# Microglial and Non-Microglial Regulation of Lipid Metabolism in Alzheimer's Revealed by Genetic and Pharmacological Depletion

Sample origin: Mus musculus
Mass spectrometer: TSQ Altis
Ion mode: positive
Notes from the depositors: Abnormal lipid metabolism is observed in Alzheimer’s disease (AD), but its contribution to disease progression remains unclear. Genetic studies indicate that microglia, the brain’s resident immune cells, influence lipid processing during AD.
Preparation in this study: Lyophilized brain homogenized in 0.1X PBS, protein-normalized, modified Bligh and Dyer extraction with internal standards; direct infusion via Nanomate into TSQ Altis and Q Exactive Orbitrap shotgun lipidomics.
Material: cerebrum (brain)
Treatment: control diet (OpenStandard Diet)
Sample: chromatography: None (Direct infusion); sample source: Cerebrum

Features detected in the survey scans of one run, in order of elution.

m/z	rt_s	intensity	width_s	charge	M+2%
846.1	3	2.0e5	6	-	-
727.8	4	3.9e5	10	-	-
932.7	4	1.9e5	6	-	-
603.2	6	3.6e5	5	-	-
943.4	6	2.9e5	4	-	-
727.0	6	2.6e5	5	-	-
967.3	6	2.2e5	9	-	-
614.1	6	1.6e5	3	-	-
937.0	6	2.1e5	15	-	-
645.6	7	5.9e5	6	-	-
637.0	7	1.7e5	10	-	-
640.1	7	1.7e5	9	-	-
612.0	7	1.4e5	9	-	-
962.0	8	2.3e5	10	-	-
934.4	8	2.0e5	3	-	-
824.5	9	4.8e5	34	-	-
867.0	9	2.6e5	10	-	-
690.1	9	2.3e5	8	-	-
898.0	10	3.1e5	10	-	-
893.9	10	2.5e5	8	-	-
613.6	10	2.5e5	4	-	-
998.4	10	2.1e5	33	-	-
691.8	10	1.9e5	6	-	-
600.9	10	1.8e5	5	-	-
924.1	10	1.5e5	5	-	-
852.1	10	3.6e5	14	-	-
888.0	10	2.4e5	8	1	-
939.9	10	2.2e5	11	-	-
730.3	11	5.5e5	14	-	-
908.5	11	2.5e5	27	-	-
659.8	11	2.2e5	4	-	-
749.6	12	6.1e5	5	-	-
973.2	12	2.2e5	4	-	-
643.7	12	2.0e5	8	-	-
998.8	13	2.8e5	6	-	-
981.3	13	2.0e5	8	-	-
685.0	14	2.4e5	16	-	-
641.3	14	1.8e5	17	-	-
650.5	14	1.7e5	10	-	-
604.9	14	1.6e5	9	-	-
660.7	14	2.0e5	7	-	-
678.8	14	1.5e5	6	-	-
726.6	15	3.0e5	5	-	-
717.1	15	2.8e5	16	-	-
629.7	15	2.7e5	6	-	-
968.4	15	2.5e5	7	-	-
895.2	15	2.5e5	9	-	-
948.0	15	1.6e5	10	-	-
620.0	15	1.5e5	16	-	-
884.1	16	3.0e5	7	-	-
624.9	16	2.9e5	7	-	-
934.5	16	2.5e5	11	-	-
688.9	16	2.4e5	18	-	-
873.2	16	1.7e5	12	-	-
727.0	17	2.9e5	10	-	-
926.9	17	2.8e5	8	-	-
994.9	17	2.4e5	13	-	-
846.3	17	2.3e5	10	-	-
972.9	17	2.2e5	10	-	-
887.0	17	2.0e5	9	-	-
634.5	17	1.8e5	68	-	-
627.0	17	1.8e5	6	-	-
911.9	18	3.5e5	13	-	-
961.9	18	2.9e5	9	-	-
970.1	18	2.7e5	10	-	-
878.8	18	2.6e5	39	-	-
959.6	18	2.5e5	13	-	-
644.2	18	1.5e5	9	-	-
718.2	18	2.7e5	16	-	-
909.2	18	2.5e5	24	-	-
902.8	18	2.5e5	8	-	-
658.5	18	2.4e5	66	-	-
900.2	18	1.9e5	7	-	-
601.7	19	2.8e5	5	-	-
732.6	20	4.5e5	47	-	-
691.2	20	3.1e5	5	-	-
911.1	20	2.7e5	11	-	-
893.1	20	2.6e5	18	-	-
927.8	20	2.3e5	10	-	-
654.7	21	2.7e5	17	-	-
667.6	21	2.5e5	6	-	-
990.1	21	2.4e5	16	-	-
994.1	21	2.4e5	9	-	-
659.3	21	2.4e5	5	-	-
944.9	21	2.4e5	10	-	-
975.5	21	2.3e5	9	-	-
671.7	21	2.2e5	8	-	-
647.2	21	2.0e5	12	-	-
666.5	21	1.9e5	18	-	-
716.8	22	2.8e5	7	-	-
891.6	22	2.6e5	51	-	-
942.8	22	2.4e5	6	-	-
963.2	22	2.3e5	14	-	-
665.1	22	2.0e5	8	-	-
612.4	22	1.6e5	22	-	-
828.0	22	3.3e5	6	-	-
905.2	22	3.0e5	10	-	-
633.9	22	2.0e5	17	-	-
607.4	22	1.9e5	31	-	-
720.8	23	3.9e5	7	-	-
829.8	23	3.7e5	10	-	-
973.3	23	2.6e5	32	-	-
997.6	23	2.6e5	23	-	-
967.6	23	2.4e5	46	-	-
978.1	23	2.3e5	31	-	-
604.1	23	1.9e5	14	-	-
641.6	23	1.8e5	10	-	-
948.2	23	1.5e5	6	-	-
664.1	23	1.5e5	22	-	-
745.2	24	3.4e5	11	-	-
892.7	24	2.7e5	6	-	-
983.4	24	2.1e5	59	-	-
649.5	24	1.8e5	25	-	-
711.8	25	5.7e5	5	-	-
896.1	25	2.6e5	11	-	-
964.7	25	2.3e5	19	-	-
966.8	25	2.2e5	18	-	-
646.4	25	1.8e5	7	-	-
615.8	25	1.6e5	7	-	-
943.9	26	2.8e5	31	-	-
716.0	26	1.8e5	11	-	-
668.7	26	1.8e5	17	-	-
715.0	26	1.2e5	5	-	-
968.8	26	2.8e5	11	-	-
612.6	26	1.4e5	5	-	-
748.9	27	8.2e5	26	-	-
953.4	27	2.2e5	9	-	-
980.0	27	2.0e5	17	-	-
600.9	27	2.0e5	10	-	-
864.2	28	3.2e5	9	-	-
898.0	28	3.0e5	15	-	-
955.1	28	2.6e5	14	-	-
888.3	29	2.9e5	15	-	-
869.0	29	2.3e5	11	-	-
689.2	29	2.3e5	16	-	-
629.0	29	2.1e5	3	-	-
996.3	29	2.0e5	7	-	-
618.3	29	1.8e5	17	-	-
636.1	29	1.5e5	17	-	-
609.9	29	1.4e5	30	-	-
972.0	30	2.8e5	5	-	-
894.6	30	2.7e5	26	-	-
880.1	30	1.9e5	6	-	-
919.2	30	1.9e5	8	-	-
928.5	30	3.8e5	10	-	-
719.2	30	3.2e5	29	-	-
926.5	30	2.4e5	22	-	-
685.1	30	2.0e5	10	-	-
627.1	30	1.7e5	15	-	-
910.4	31	2.5e5	34	-	-
952.5	31	2.4e5	7	-	-
657.2	31	2.2e5	8	-	-
979.0	31	2.2e5	13	-	-
984.9	31	2.2e5	14	-	-
630.3	31	2.0e5	7	-	-
903.0	31	2.0e5	9	-	-
637.0	31	1.8e5	7	-	-
691.2	32	3.8e5	9	-	-
868.3	32	2.6e5	28	-	-
856.3	33	2.8e5	6	-	-
973.8	33	2.7e5	39	-	-
922.6	33	2.6e5	9	-	-
969.6	33	2.6e5	18	-	-
987.8	33	2.6e5	27	-	-
968.4	33	2.3e5	9	-	-
914.9	34	4.8e5	23	-	-
686.1	34	2.3e5	10	-	-
930.3	34	2.2e5	47	-	-
917.1	34	2.1e5	12	-	-
613.1	34	1.7e5	5	-	-
828.7	34	7.0e5	15	1	-
878.5	34	4.2e5	20	-	-
717.5	34	3.5e5	30	-	-
972.4	34	2.7e5	14	-	-
689.3	34	2.5e5	19	-	-
932.3	34	2.2e5	10	-	-
608.6	34	2.1e5	11	-	-
883.1	34	2.0e5	21	-	-
619.5	34	1.9e5	40	-	-
660.8	34	1.7e5	6	-	-
610.3	34	1.4e5	6	-	-
749.2	35	7.0e5	6	-	-
624.3	35	4.1e5	15	-	-
745.3	35	3.0e5	5	-	-
643.5	35	2.7e5	28	-	-
970.1	35	2.6e5	18	-	-
992.4	35	2.4e5	48	-	-
935.0	35	2.3e5	29	-	-
940.8	35	2.2e5	18	-	-
951.5	35	2.2e5	27	-	-
984.2	35	2.1e5	7	-	-
942.7	36	3.0e5	55	-	-
720.2	36	3.0e5	43	-	-
657.6	36	3.0e5	24	-	-
937.0	36	2.1e5	8	-	-
889.3	36	2.1e5	19	-	-
892.0	36	2.1e5	6	-	-
957.0	36	2.1e5	16	-	-
925.3	36	1.5e5	6	-	-
965.4	37	2.2e5	7	-	-
